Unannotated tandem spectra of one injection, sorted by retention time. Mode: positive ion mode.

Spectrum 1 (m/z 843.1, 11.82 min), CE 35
571.2	100

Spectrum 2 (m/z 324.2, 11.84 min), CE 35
212.1	3
268.2	100

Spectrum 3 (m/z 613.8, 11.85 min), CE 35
397.2	47
457.1	11
476.2	87
521.7	9
578.2	11
584.2	100
596.0	10

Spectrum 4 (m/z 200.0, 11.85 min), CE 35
70.1	2
83.1	2
158.9	100
172.0	4
182.1	7

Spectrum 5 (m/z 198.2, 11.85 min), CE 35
66.9	10
69.0	22
78.9	20
81.0	33
83.0	67
85.9	13
93.1	27
94.9	37
96.4	17
97.0	62
100.0	15
107.1	26
109.1	23
110.2	9
111.0	15
114.0	32
121.0	39
128.1	25
135.1	21
138.7	9
142.1	13
153.9	11
156.4	35
157.0	100
163.1	18
177.5	14
180.0	54
181.1	14

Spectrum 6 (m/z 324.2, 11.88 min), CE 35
212.2	3
268.2	100

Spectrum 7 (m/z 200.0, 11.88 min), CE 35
97.3	2
98.1	2
100.1	3
112.1	2
157.8	2
158.9	100
164.0	3
171.2	2
181.9	3

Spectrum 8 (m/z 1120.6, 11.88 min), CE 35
1104.6	100

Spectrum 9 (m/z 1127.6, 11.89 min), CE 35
330.9	100

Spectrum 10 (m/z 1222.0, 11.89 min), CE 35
554.2	9
746.2	8
759.2	14
766.1	20
767.4	8
878.1	14
890.0	20
978.0	15
979.5	7
989.9	26
1090.1	100
1146.5	4
1222.2	30

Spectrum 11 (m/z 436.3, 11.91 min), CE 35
149.0	5
167.0	2
261.0	6
268.1	2
278.9	3
293.6	6
335.3	4
364.0	4
390.7	57
391.3	100
392.0	3
407.5	3
416.5	6
417.8	7
419.2	4

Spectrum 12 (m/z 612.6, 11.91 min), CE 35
594.3	60
595.0	100

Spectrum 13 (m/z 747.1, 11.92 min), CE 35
648.6	100

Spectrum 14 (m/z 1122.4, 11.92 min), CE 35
555.2	15
666.2	12
879.0	13
890.1	57
990.1	95
991.3	6
1122.2	100

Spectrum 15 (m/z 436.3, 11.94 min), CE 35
243.9	6
260.8	5
278.6	9
391.0	100
417.8	3
419.0	14

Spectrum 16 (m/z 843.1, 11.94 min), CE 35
567.2	74
701.3	17
772.7	9
834.3	100

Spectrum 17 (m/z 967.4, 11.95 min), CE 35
398.2	100
542.1	60

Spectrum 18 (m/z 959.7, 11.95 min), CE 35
510.6	49
646.5	71
959.5	100

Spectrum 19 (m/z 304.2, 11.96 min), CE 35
169.1	20
169.8	33
198.8	42
207.0	100
234.2	35
246.0	9
262.9	22
283.3	61
286.7	85
287.4	36

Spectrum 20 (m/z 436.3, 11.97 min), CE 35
237.2	3
278.7	2
379.2	4
391.0	100
394.8	4
418.7	3
436.0	3

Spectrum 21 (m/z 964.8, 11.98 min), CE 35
792.1	100

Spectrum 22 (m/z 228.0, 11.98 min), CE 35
143.1	9
186.9	100
208.0	4
210.3	7

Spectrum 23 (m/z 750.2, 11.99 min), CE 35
215.3	70
691.8	100

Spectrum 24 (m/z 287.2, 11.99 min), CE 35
214.4	18
225.0	36
241.3	48
245.3	26
251.1	49
262.7	33
269.3	100

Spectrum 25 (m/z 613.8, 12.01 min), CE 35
399.4	100

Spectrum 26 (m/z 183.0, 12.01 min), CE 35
141.9	100
159.8	2

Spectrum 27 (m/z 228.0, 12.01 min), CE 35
108.0	2
186.9	100
204.6	3
209.4	3
210.0	4

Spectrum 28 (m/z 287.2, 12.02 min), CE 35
145.2	45
161.8	21
207.8	20
211.1	83
225.0	100
237.3	12
246.2	45

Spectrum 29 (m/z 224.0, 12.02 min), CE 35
166.2	2
178.1	3
181.6	5
183.0	100
201.0	6
203.0	4
206.3	7
207.2	48
208.1	9

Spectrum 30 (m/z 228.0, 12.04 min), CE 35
186.9	100
192.2	3
199.9	5
210.0	7

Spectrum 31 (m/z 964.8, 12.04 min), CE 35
259.4	11
301.0	24
603.5	100
933.3	22

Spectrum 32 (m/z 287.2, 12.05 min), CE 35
108.7	16
136.0	23
186.8	27
189.1	26
199.2	53
214.1	7
224.3	53
225.1	11
245.9	61
254.8	18
269.3	100

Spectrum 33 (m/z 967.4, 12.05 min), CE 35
478.5	100
802.3	49

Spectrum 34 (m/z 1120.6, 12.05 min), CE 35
575.1	100
990.4	47

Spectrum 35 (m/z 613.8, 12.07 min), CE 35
209.3	82
379.1	37
455.2	70
508.4	21
534.7	27
557.3	37
592.8	100
596.8	48
597.7	46
603.8	36

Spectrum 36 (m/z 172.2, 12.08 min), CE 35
85.9	3
116.1	5
129.8	2
130.9	100
154.0	17
154.9	3

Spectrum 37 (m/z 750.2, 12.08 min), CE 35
296.5	100
337.6	19
560.8	13
731.4	33
742.3	25

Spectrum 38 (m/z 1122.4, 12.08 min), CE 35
662.1	3
752.0	10
778.1	9
838.2	5
878.1	18
879.3	9
890.0	62
891.3	15
971.1	4
990.1	55
991.2	29
1025.5	3
1041.9	2
1122.2	100

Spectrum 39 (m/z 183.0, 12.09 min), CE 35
141.8	100

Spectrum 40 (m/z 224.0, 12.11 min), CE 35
177.2	3
177.9	4
179.8	6
182.9	100
196.2	2
200.8	2
205.5	6
206.2	11
207.0	11
208.3	3

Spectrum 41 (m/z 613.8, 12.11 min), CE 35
230.1	81
281.1	69
371.2	74
490.8	89
578.1	46
609.2	100

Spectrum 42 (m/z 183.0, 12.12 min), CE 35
141.8	100
159.8	2
165.0	3

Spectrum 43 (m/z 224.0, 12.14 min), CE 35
107.1	3
154.5	4
159.0	4
167.0	6
180.7	5
182.9	100
200.9	8
204.3	4
207.2	37
208.1	8

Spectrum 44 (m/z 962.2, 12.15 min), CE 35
269.6	87
286.2	100
302.1	94
703.8	85

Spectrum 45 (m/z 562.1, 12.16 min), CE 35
517.4	100

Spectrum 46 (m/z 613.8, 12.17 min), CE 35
580.9	80
604.2	100

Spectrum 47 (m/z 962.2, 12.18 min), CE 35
700.2	17
803.9	35
935.6	41
939.1	100

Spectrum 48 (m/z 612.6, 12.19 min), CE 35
269.2	26
548.5	17
554.1	41
567.0	24
572.0	100
595.0	29

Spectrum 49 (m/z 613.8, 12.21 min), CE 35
341.6	16
455.3	73
555.3	32
586.9	31
588.6	100
595.6	82

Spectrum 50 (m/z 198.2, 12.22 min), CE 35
67.3	15
68.9	28
78.9	31
80.9	25
83.0	90
84.8	12
91.1	26
93.1	29
95.1	65
96.3	29
97.1	36
98.0	13
99.3	5
100.0	26
107.1	73
109.2	13
109.9	12
111.1	46
113.9	14
120.9	63
125.2	40
128.1	23
134.7	8
137.2	4
156.7	100
178.2	10
180.0	70
181.3	11

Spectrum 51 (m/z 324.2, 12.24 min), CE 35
212.0	2
268.2	100

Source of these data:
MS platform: LTQ-FT (Thermo Fisher Scientific)
Sample: blank injection
Data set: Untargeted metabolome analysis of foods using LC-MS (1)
